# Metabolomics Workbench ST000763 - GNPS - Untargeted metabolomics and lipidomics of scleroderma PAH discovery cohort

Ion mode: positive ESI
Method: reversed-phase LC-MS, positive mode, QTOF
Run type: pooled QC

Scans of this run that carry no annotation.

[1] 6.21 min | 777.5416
peak 777.5395 100
peak 502.3278 13
peak 478.3300 9
peak 649.4204 5
peak 575.4995 5
peak 758.5712 3
peak 184.0729 2
peak 737.4395 2
peak 664.2656 2
peak 592.5331 2
peak 637.4185 1
peak 479.3336 1
peak 478.2580 1
peak 490.2953 1
peak 760.5777 1
peak 772.5271 1
peak 759.5665 1
peak 503.3316 1

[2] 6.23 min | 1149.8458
peak 758.5627 100
peak 759.5662 60
peak 782.5619 44
peak 1149.8379 29
peak 781.5487 28
peak 783.5654 23
peak 780.5451 22
peak 184.0723 12
peak 760.5740 12
peak 784.5875 5

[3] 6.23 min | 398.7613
peak 319.1959 100
peak 398.7642 31
peak 295.1963 8
peak 163.0172 7
peak 124.9976 3

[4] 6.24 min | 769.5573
peak 758.5665 100
peak 184.0736 50
peak 721.4735 15
peak 759.5741 13
peak 597.4849 9
peak 185.0760 6
peak 600.5002 5

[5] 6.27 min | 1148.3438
peak 758.5605 100
peak 780.5568 69
peak 784.5791 21
peak 780.5214 14
peak 806.5703 13
peak 785.5737 13
peak 184.0743 12
peak 721.4751 9
peak 759.5386 8
peak 754.5659 7
peak 693.5688 6
peak 692.5714 6
peak 784.6130 5
peak 732.5506 4

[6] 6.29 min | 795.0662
peak 784.5800 100
peak 786.5851 80
peak 785.5819 76
peak 787.5886 67
peak 184.0733 62
peak 788.5912 20
peak 758.5702 18
peak 782.5745 15
peak 781.5474 12
peak 759.5612 11
peak 185.0744 11
peak 780.5508 8
peak 783.5701 8
peak 795.0650 7
peak 623.5122 7
peak 783.5465 7
peak 747.4861 6
peak 780.5294 6

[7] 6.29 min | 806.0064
peak 785.5856 100
peak 184.0733 85
peak 747.4882 75
peak 784.5870 56
peak 623.5002 47
peak 786.5906 45
peak 601.5168 10
peak 185.0765 6
peak 146.9827 4
peak 747.5663 4
peak 803.9924 4

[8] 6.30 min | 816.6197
peak 758.5662 100
peak 184.0731 34
peak 631.5547 7
peak 808.5765 6

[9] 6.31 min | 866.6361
peak 808.5825 100
peak 606.5522 20
peak 184.0734 10

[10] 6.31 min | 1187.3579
peak 806.5634 100
peak 784.5798 76
peak 1187.3573 49
peak 807.5679 17
peak 785.5872 12
peak 808.5783 11
peak 184.0741 7
peak 747.4913 6
peak 809.5810 5
peak 805.5585 4
peak 782.5762 4
peak 623.4988 3
peak 746.5621 3

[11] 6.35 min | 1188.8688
peak 784.5806 100
peak 785.5849 71
peak 808.5779 54
peak 1188.8647 44
peak 807.5708 36
peak 809.5865 25
peak 806.5673 23
peak 786.5948 17
peak 184.0723 12
peak 787.5895 3

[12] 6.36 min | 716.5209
peak 575.5017 100
peak 716.5305 67
peak 184.0731 11

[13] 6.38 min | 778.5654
peak 778.5740 100
peak 637.5172 25
peak 184.0726 14
peak 772.5757 1

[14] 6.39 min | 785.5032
peak 184.0726 100
peak 185.0749 38
peak 783.0788 17
peak 125.0002 10
peak 184.9615 4
peak 86.0981 4
peak 497.3399 3

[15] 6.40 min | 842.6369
peak 784.5831 100
peak 842.6329 22
peak 184.0731 12

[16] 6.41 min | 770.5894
peak 770.5830 100
peak 581.5400 64
peak 580.5355 12
peak 184.0735 11
peak 579.5329 9
peak 753.5541 8
peak 185.0774 3
peak 186.0766 3
peak 629.5278 2

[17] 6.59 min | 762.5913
peak 762.5854 100
peak 184.0726 29
peak 185.0755 16
peak 186.0773 9
peak 760.1531 3
peak 125.0001 2

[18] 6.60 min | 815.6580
peak 759.5690 100
peak 184.0726 56
peak 758.5593 10
peak 630.5474 9
peak 757.6180 9
peak 185.0779 6
peak 797.6490 4
peak 630.5730 3
peak 186.0766 3

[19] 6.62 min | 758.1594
peak 184.0729 100
peak 185.0761 6

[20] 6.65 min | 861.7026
peak 760.5784 100
peak 184.0721 21
peak 762.5877 18
peak 761.5850 17

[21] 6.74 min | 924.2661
peak 924.2642 100
peak 355.0692 24
peak 429.0904 21
peak 371.0995 17
peak 889.2345 16
peak 445.1186 13
peak 341.0204 9
peak 281.0506 7
peak 810.5887 6
peak 834.5941 6
peak 297.0831 4
peak 836.6000 3
peak 223.0622 3
peak 519.1331 3
peak 651.1605 2
peak 786.5925 2
peak 267.0014 2
peak 526.3182 2

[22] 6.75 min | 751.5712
peak 362.2772 100
peak 361.2733 89
peak 610.5256 72
peak 390.2762 67
peak 391.2787 62
peak 485.2842 10
peak 733.5355 9
peak 484.2840 9
peak 388.2937 7
peak 609.5242 6
peak 203.1801 5
peak 387.2892 5
peak 292.3004 5
peak 293.3051 4
peak 269.2279 4

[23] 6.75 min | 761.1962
peak 184.0731 100
peak 761.1982 15
peak 185.0755 14

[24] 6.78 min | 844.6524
peak 786.5966 100
peak 184.0735 13

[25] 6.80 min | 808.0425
peak 787.6009 100
peak 786.5977 72
peak 184.0727 43
peak 788.6025 42
peak 749.5057 26
peak 625.5151 20
peak 185.0776 5
peak 603.5325 4

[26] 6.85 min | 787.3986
peak 184.0723 100
peak 185.0748 40
peak 785.0883 13
peak 124.9997 8
peak 525.3720 3
peak 86.0975 3

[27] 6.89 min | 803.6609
peak 803.6536 100
peak 745.5906 24
peak 184.0725 21
peak 743.5712 2
peak 744.5845 2
peak 785.6472 1
peak 185.0754 1
peak 413.2633 1
peak 720.5798 1
peak 796.5812 1
peak 786.5930 1

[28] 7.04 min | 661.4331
peak 661.4352 100
peak 605.3759 23
peak 549.3127 13
peak 493.2474 6
peak 437.1815 2
peak 264.2680 1

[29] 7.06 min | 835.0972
peak 775.5237 100
peak 651.5296 79
peak 184.0721 41
peak 776.5217 39
peak 652.5309 36
peak 629.5538 18
peak 630.5513 11
peak 146.9809 8
peak 832.9389 7
peak 762.6175 6
peak 783.0792 6
peak 784.5807 5
peak 786.6240 5
peak 831.9512 4

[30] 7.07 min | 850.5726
peak 763.6008 100
peak 184.0732 25
peak 762.5938 12
peak 794.5964 10
peak 791.4960 6
peak 790.5070 4

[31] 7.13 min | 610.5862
peak 610.5855 100
peak 59.0636 15
peak 575.4979 11
peak 534.5359 3
peak 369.3533 3
peak 339.2773 1
peak 312.2525 1
peak 593.4863 1
peak 338.2691 1
peak 608.6379 1
peak 337.2787 1
peak 593.4342 1
peak 264.2651 1
peak 593.5197 1
peak 608.6118 1
peak 534.5071 1

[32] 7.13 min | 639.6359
peak 639.6345 100
peak 88.1142 42
peak 534.5267 34
peak 552.5310 16
peak 264.2697 8
peak 622.3187 6
peak 540.5287 5
peak 282.2772 3
peak 510.1985 3
peak 516.5204 2
peak 622.4202 2

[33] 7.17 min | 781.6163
peak 781.6112 100
peak 722.5411 17
peak 640.5701 11
peak 598.5504 9
peak 612.5388 1
peak 774.5509 1
peak 184.0725 1
peak 638.5432 1
peak 639.5649 1
peak 764.5134 1
peak 598.4856 1

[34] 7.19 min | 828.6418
peak 828.6353 100
peak 770.6008 20
peak 184.0729 15
peak 769.4896 4
peak 769.5197 4
peak 185.0797 2
peak 796.6227 2
peak 810.6656 2
peak 748.5367 2
peak 624.5441 1
peak 645.5208 1
peak 648.6201 1
peak 729.5541 1
peak 768.5159 1
peak 729.5743 1
peak 444.3249 1
peak 769.5757 1
peak 687.5880 1

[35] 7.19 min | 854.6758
peak 796.6170 100
peak 854.6707 24
peak 184.0726 11
peak 753.5605 5

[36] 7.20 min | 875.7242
peak 788.6132 100
peak 184.0727 10

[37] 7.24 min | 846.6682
peak 788.6149 100
peak 184.0733 18

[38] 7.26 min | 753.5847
peak 362.2765 100
peak 361.2734 89
peak 392.2917 70
peak 612.5399 68
peak 393.2948 61
peak 485.2856 10
peak 735.5493 10
peak 484.2814 7
peak 203.1795 5
peak 294.3156 5
peak 307.2998 5
peak 611.5389 5
peak 308.3018 4
peak 295.3187 4
peak 269.2274 4

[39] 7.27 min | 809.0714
peak 749.5603 100
peak 625.5688 84
peak 184.0727 36
peak 624.5561 34
peak 748.5607 33
peak 784.5799 30
peak 751.5197 21
peak 783.6312 19
peak 774.5734 14
peak 721.5598 9
peak 750.5663 8
peak 580.5321 7
peak 800.5502 6
peak 627.5312 6
peak 785.6364 6
peak 146.9800 6
peak 721.5266 5
peak 784.6498 5

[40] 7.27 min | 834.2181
peak 834.2144 100
peak 775.5765 44
peak 371.0995 33
peak 355.0677 30
peak 651.5831 25
peak 445.1181 19
peak 774.5757 18
peak 650.5808 16
peak 429.0889 13
peak 341.0163 9
peak 281.0496 7
peak 184.0731 5
peak 223.0632 4
peak 266.9987 3
peak 297.0803 2
peak 447.0973 2

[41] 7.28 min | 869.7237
peak 811.6653 100
peak 184.0726 17
peak 813.6166 5

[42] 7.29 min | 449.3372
peak 449.3395 100
peak 59.0637 66
peak 350.3526 3

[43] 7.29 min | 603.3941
peak 269.1359 100
peak 88.1131 56
peak 585.5117 30

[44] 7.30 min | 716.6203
peak 339.2885 100
peak 100.1130 58
peak 378.2772 51
peak 575.5328 29
peak 601.4973 9
peak 462.2941 9
peak 698.5439 7
peak 575.5013 6
peak 699.4255 6
peak 184.0734 6
peak 321.2100 5
peak 293.2784 5
peak 601.5287 5
peak 434.3092 4
peak 385.0096 4
peak 83.0865 4
peak 417.3296 4
peak 506.3499 3

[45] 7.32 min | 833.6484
peak 833.6436 100
peak 774.5713 18
peak 650.5790 10
peak 605.5476 1
peak 746.5660 1
peak 775.6457 1
peak 184.0725 1

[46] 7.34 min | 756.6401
peak 738.6165 100
peak 576.5679 39
peak 615.5610 16
peak 236.2360 13
peak 264.2670 11
peak 558.5536 10
peak 594.5770 4
peak 184.0735 4

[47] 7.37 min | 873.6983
peak 815.6335 100
peak 184.0728 11
peak 814.6276 7
peak 786.5987 6

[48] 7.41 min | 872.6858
peak 814.6302 100
peak 184.0733 12

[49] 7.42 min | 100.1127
peak 55.0579 100
peak 100.1148 88
peak 83.0882 82
peak 53.0423 4

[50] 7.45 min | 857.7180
peak 799.6625 100
peak 184.0728 18

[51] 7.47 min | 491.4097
peak 100.1135 100
peak 101.1157 29
peak 392.2843 9
peak 149.0194 6
peak 83.0878 6

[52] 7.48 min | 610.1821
peak 610.1825 100
peak 355.0703 54
peak 281.0516 12
peak 221.0846 11
peak 266.9989 10
peak 575.5021 10
peak 311.2584 6
peak 339.2888 6
peak 400.9854 6
peak 415.0351 4
peak 489.0547 3
peak 147.0653 2
peak 577.1277 2
peak 593.5133 2
peak 371.1004 2
peak 326.9653 2

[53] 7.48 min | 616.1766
peak 616.1766 100
peak 557.1595 11
peak 359.0617 1
peak 614.2043 1

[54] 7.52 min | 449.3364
peak 449.3389 100
peak 419.3119 69
peak 59.0632 52
peak 410.3060 14
peak 419.8157 8
peak 350.3440 7
peak 162.9471 6
peak 262.2516 6
peak 222.0144 4
peak 417.9907 3

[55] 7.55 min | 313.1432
peak 149.0236 100
peak 313.1461 85
peak 91.0568 68
peak 205.0880 35
peak 239.0727 16
peak 254.1329 9
peak 141.0986 9
peak 121.0372 7
peak 296.1616 7
peak 212.0964 4

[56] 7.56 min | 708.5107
peak 708.5081 100
peak 663.4514 74
peak 607.3890 38
peak 551.3260 25
peak 495.2653 19
peak 439.2024 3
peak 667.2377 3

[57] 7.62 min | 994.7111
peak 994.7071 100
peak 934.6306 35
peak 831.5308 7
peak 813.6578 6
peak 304.0276 3
peak 810.6382 3
peak 787.6697 2
peak 934.5764 2
peak 875.5739 1
peak 769.6636 1

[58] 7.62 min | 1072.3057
peak 1072.3053 100
peak 371.1007 13
peak 355.0692 13
peak 1037.2621 11
peak 445.1194 10
peak 429.0894 10
peak 503.1055 4
peak 281.0509 4
peak 341.0152 3
peak 519.1338 2
peak 799.1874 1
peak 266.9958 1
peak 297.0805 1
peak 221.0844 1
peak 223.0638 1
peak 577.1179 1
peak 415.0317 1
peak 1021.2245 1

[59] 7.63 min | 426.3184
peak 426.3168 100
peak 417.3143 15
peak 162.9474 12
peak 264.2675 9
peak 404.3195 5
peak 222.0174 5
peak 184.0731 3
peak 240.0304 2
peak 118.9202 2
peak 100.1139 2
peak 411.3184 2
peak 387.7864 1
peak 374.3745 1
peak 135.9236 1
peak 307.1994 1

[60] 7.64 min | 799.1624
peak 788.6713 100
peak 787.6686 96
peak 184.0730 72
peak 751.5795 26
peak 799.1558 21
peak 750.5613 17
peak 627.5762 13
peak 658.5826 6
peak 626.5713 6
peak 626.6002 5
peak 586.5823 5
peak 185.0752 4
peak 750.6006 4
peak 407.3172 4
peak 392.2876 3
